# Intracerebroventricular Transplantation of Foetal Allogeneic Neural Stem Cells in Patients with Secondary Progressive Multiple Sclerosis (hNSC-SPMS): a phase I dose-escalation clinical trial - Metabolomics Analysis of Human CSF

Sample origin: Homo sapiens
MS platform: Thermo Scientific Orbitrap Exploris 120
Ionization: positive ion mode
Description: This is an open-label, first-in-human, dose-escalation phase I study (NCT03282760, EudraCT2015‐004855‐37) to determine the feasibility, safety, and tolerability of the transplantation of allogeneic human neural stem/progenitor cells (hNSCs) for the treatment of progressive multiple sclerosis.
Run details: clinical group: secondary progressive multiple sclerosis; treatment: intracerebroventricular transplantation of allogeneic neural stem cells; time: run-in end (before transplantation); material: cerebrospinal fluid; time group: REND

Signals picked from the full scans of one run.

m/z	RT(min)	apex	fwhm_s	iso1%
207.0320	2.13	8.5e5	1	-
263.0562	2.13	7.4e5	1	-
353.2299	2.14	6.1e6	1	20
331.2480	2.14	2.9e6	1	18
295.2268	2.14	1.1e6	1	19
313.2374	2.14	7.5e5	1	19
279.0934	2.14	1.3e6	1	17
301.0753	2.14	7.4e5	1	20
437.1936	2.15	3.6e6	1	26
776.2329	2.15	2.5e6	3	70
98.5122	2.15	2.1e6	8	-
74.0964	2.15	1.2e6	3	-
415.2116	2.15	9.3e5	1	-
477.1627	2.17	2.8e6	1	-
387.1931	2.18	1.0e8	1	21
409.1750	2.18	6.6e7	1	21
795.3613	2.18	1.5e7	1	-
404.2198	2.18	1.4e7	1	21
790.4059	2.18	4.5e6	1	-
784.4276	2.18	3.4e6	1	47
450.2018	2.18	2.8e6	1	21
262.0863	2.18	2.5e6	1	27
282.5996	2.18	1.1e6	1	-
331.1305	2.18	1.0e6	1	-
430.2354	2.18	9.9e5	1	-
393.2861	2.18	2.8e7	1	24
398.2415	2.18	2.6e7	1	22
376.2596	2.18	1.2e7	1	21
823.3797	2.18	9.0e6	1	44
773.4940	2.18	3.6e6	1	50
158.1539	2.18	3.5e6	1	-
421.3174	2.18	1.7e6	1	27
818.4242	2.18	1.7e6	1	44
812.4461	2.19	3.6e6	1	51
415.2115	2.19	9.1e7	1	27
437.1935	2.19	7.9e7	1	27
432.2382	2.19	3.9e7	1	26
851.3979	2.19	2.4e7	1	53
846.4426	2.19	9.7e6	1	52
531.2744	2.19	7.1e6	1	38
